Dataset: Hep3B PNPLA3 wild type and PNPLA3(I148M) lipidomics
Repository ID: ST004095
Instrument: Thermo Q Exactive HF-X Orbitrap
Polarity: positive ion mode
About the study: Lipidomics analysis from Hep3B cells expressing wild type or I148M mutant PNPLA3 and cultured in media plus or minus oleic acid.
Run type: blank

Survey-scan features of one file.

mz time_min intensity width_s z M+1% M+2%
551.503 20.78 3.9e6 4 1 40 7
845.699 20.78 2.2e6 4 1 62 20
880.795 20.78 2.1e6 4 1 61 23
204.098 20.78 6.0e5 627 - - -
866.815 20.78 5.9e5 5 1 55 -
298.274 20.78 2.3e5 278 - - -
399.250 20.80 6.3e5 623 - - -
214.391 20.80 3.7e5 23 - - -
981.858 20.80 2.7e5 22 1 66 -
415.211 20.81 2.6e5 40 - - -
338.267 20.81 2.2e5 175 - - -
954.832 20.83 3.3e5 4 1 84 -
212.149 20.84 2.4e5 532 - - -
214.388 20.86 2.2e5 14 - - -
864.801 21.00 2.5e5 17 - - -
838.785 21.03 1.1e6 5 1 55 -
968.770 21.03 2.3e5 23 - - -
728.673 21.08 2.6e5 72 - - -
406.329 21.12 3.2e5 534 - - -
930.847 21.14 3.1e5 9 - - -
380.337 21.14 3.1e5 314 - - -
681.594 21.17 5.3e5 318 - - -
318.300 21.17 2.8e5 199 - - -
931.848 21.18 3.6e5 5 1 47 -
904.832 21.20 2.7e6 5 1 70 22
909.787 21.20 2.4e5 5 - - -
1549.416 21.21 3.9e5 4 1 107 60
330.264 21.21 3.4e5 390 - - -
308.279 21.21 2.5e5 370 - - -
748.666 21.21 2.3e5 11 - - -
1251.164 21.21 2.3e5 5 1 108 -
883.772 21.21 2.2e5 5 1 70 -
878.816 21.23 1.8e6 6 - - -
658.596 21.24 1.2e6 452 1 29 -
214.395 21.24 4.4e5 12 - - -
727.669 21.24 4.2e5 287 - - -
760.673 21.24 4.1e5 9 - - -
262.238 21.24 2.5e5 138 - - -
547.072 21.24 2.3e5 46 - - -
852.801 21.25 8.4e7 4 1 59 19
857.756 21.25 9.0e6 4 1 62 20
879.814 21.25 4.9e6 5 1 58 20
579.534 21.25 4.4e6 4 1 41 7
908.826 21.25 3.3e6 4 1 64 21
873.730 21.25 3.0e6 4 1 52 19
551.503 21.25 1.7e6 4 1 49 -
894.848 21.25 7.7e5 4 1 63 -
290.269 21.25 5.7e5 1433 - - -
314.325 21.25 3.5e5 459 - - -
845.569 21.25 3.2e5 4 - - -
860.126 21.25 2.9e5 4 - - -
226.180 21.25 2.8e5 121 - - -
699.638 21.25 2.5e5 102 - - -
285.169 21.25 2.2e5 131 - - -
213.196 21.25 2.1e5 4 - - -
316.284 21.25 2.1e5 74 - - -
408.368 21.27 5.2e5 664 1 30 -
214.391 21.27 4.1e5 10 - - -
322.295 21.27 2.5e5 68 - - -
276.119 21.28 3.1e5 187 - - -
539.312 21.28 2.7e5 310 - - -
830.770 21.30 4.3e5 430 - - -
682.597 21.38 2.7e5 111 - - -
701.690 21.42 2.5e5 33 - - -
866.816 21.48 7.5e5 5 1 48 -
701.547 21.48 2.5e5 16 - - -
675.622 21.51 2.1e5 14 - - -
933.862 21.63 3.9e5 7 - - -
932.863 21.63 2.8e5 7 - - -
906.848 21.65 3.9e6 5 1 82 43
911.803 21.65 2.8e5 5 - - -
912.808 21.65 2.7e5 4 - - -
1042.939 21.65 2.4e5 36 - - -
718.646 21.66 2.2e6 445 1 49 -
714.658 21.66 3.8e5 252 - - -
701.547 21.68 2.7e5 8 - - -
880.832 21.69 4.2e7 5 1 63 20
885.788 21.69 4.1e6 5 1 59 20
579.535 21.69 1.5e6 5 1 35 -
936.858 21.69 1.5e6 5 1 55 21
901.762 21.69 1.1e6 5 1 74 -
607.566 21.69 8.7e5 5 1 47 -
922.878 21.69 3.9e5 4 - - -
371.315 21.69 3.6e5 273 - - -
364.342 21.69 2.7e5 172 - - -
214.397 21.71 3.7e5 26 - - -
384.347 21.71 3.6e5 318 - - -
638.627 21.71 3.3e5 108 - - -
313.274 21.71 2.8e5 75 - - -
352.246 21.72 6.8e5 388 1 29 -
285.242 21.86 5.3e5 329 - - -
725.654 21.90 3.7e5 241 - - -
894.848 21.90 2.1e5 8 1 74 -
703.654 21.92 7.2e5 413 - - -
985.880 21.93 2.1e6 453 - - -
683.608 21.95 3.6e6 476 - - -
701.547 21.95 2.4e5 11 - - -
663.639 21.96 7.1e5 372 - - -
731.686 21.99 2.2e5 15 - - -
740.704 21.99 2.2e5 28 - - -
311.257 22.01 2.3e5 158 - - -
760.673 22.03 4.4e5 12 - - -
681.650 22.04 1.1e7 541 - - -
986.883 22.06 5.7e5 369 - - -
686.653 22.06 3.9e5 259 - - -
228.196 22.06 3.5e5 274 - - -
934.878 22.06 3.1e5 5 - - -
286.237 22.06 2.6e5 209 - - -
549.541 22.06 2.3e5 68 - - -
939.848 22.07 2.6e5 31 - - -
553.501 22.07 2.1e5 176 - - -
908.864 22.08 1.1e7 5 1 63 20
913.819 22.08 7.3e5 5 1 60 -
935.877 22.08 6.2e5 5 1 52 -
403.233 22.08 4.3e5 452 - - -
607.567 22.08 4.2e5 5 - - -
371.101 22.08 3.0e5 48 - - -
929.794 22.08 2.9e5 4 - - -
451.451 22.08 2.3e5 92 - - -
418.331 22.08 2.2e5 241 - - -
731.661 22.08 2.1e5 30 - - -
1002.907 22.10 2.2e5 49 - - -
667.661 22.16 3.9e5 240 - - -
665.598 22.19 3.2e6 471 1 53 -
657.593 22.19 2.5e6 435 - - -
565.538 22.21 3.6e5 65 - - -
328.284 22.21 2.8e5 216 - - -
419.315 22.22 1.9e6 325 - - -
700.607 22.22 1.1e6 451 - - -
701.547 22.22 2.9e5 53 - - -
938.008 22.22 2.2e5 26 - - -
509.475 22.24 5.0e5 219 - - -
497.423 22.25 2.2e5 77 - - -
546.285 22.27 7.1e5 277 - - -
701.619 22.28 3.4e7 480 - - -
394.353 22.28 6.2e5 887 - - -
214.400 22.28 3.0e5 24 - - -
435.456 22.28 2.4e5 17 - - -
391.283 22.31 7.5e5 337 - - -
745.695 22.31 2.1e5 60 - - -
965.036 22.32 2.3e5 124 - - -
227.200 22.32 2.1e5 155 - - -
285.131 22.35 5.1e5 335 - - -
244.191 22.35 3.0e5 375 - - -
338.341 22.37 1.1e6 347 - - -
717.612 22.37 1.0e6 321 - - -
640.585 22.37 3.6e5 200 - - -
239.164 22.37 2.1e5 125 - - -
568.481 22.39 2.3e5 112 - - -
283.282 22.40 2.4e5 302 - - -
279.093 22.41 3.0e5 20 - - -
908.973 22.45 2.5e5 66 - - -
513.304 22.46 2.6e5 63 - - -
682.654 22.50 5.4e6 537 - - -
936.892 22.50 4.9e5 6 - - -
937.897 22.50 4.7e5 5 1 51 -
702.622 22.52 1.7e7 453 1 29 -
282.279 22.52 9.8e5 353 - - -
969.885 22.53 3.9e5 320 - - -
452.322 22.53 3.1e5 154 - - -
420.347 22.53 2.9e5 60 - - -
774.707 22.56 3.2e5 311 - - -
937.005 22.61 2.4e5 88 - - -
993.068 22.62 2.1e5 68 - - -
388.342 22.64 2.1e5 203 - - -
433.331 22.67 2.4e5 174 - - -
279.159 22.68 2.9e5 204 - - -
704.658 22.68 2.0e5 25 - - -
760.673 22.70 4.0e5 12 - - -
343.173 22.71 4.8e5 490 - - -
1107.025 22.73 2.1e5 4 - - -
984.877 22.74 5.2e6 456 - - -
684.612 22.74 1.8e6 457 - - -
428.385 22.76 2.2e5 25 - - -
512.301 22.82 7.2e5 329 - - -
313.143 22.83 8.1e5 345 - - -
211.133 22.83 7.5e5 389 - - -
438.227 22.83 4.7e5 277 - - -
704.630 22.84 1.4e6 593 - - -
384.296 22.89 2.8e5 85 - - -
675.622 22.89 2.1e5 96 - - -
639.582 22.93 6.4e5 439 - - -
251.149 22.93 2.1e5 94 - - -
384.326 22.96 9.7e5 399 - - -
214.402 22.96 3.0e5 22 - - -
683.657 23.01 1.3e6 495 - - -
269.247 23.04 2.5e5 132 - - -
214.407 23.04 2.1e5 13 - - -
402.337 23.05 2.6e5 156 - - -
745.695 23.11 2.1e5 32 - - -
1002.908 23.12 2.1e5 143 - - -
567.477 23.17 5.3e5 211 - - -
547.288 23.17 3.4e5 145 - - -
1135.058 23.17 3.0e5 5 1 79 -
442.337 23.24 2.9e5 58 - - -
761.697 23.27 4.1e5 18 - - -
748.666 23.27 2.1e5 51 - - -
523.452 23.30 3.2e5 35 - - -
425.214 23.30 2.4e5 18 - - -
641.595 23.30 2.2e5 128 - - -
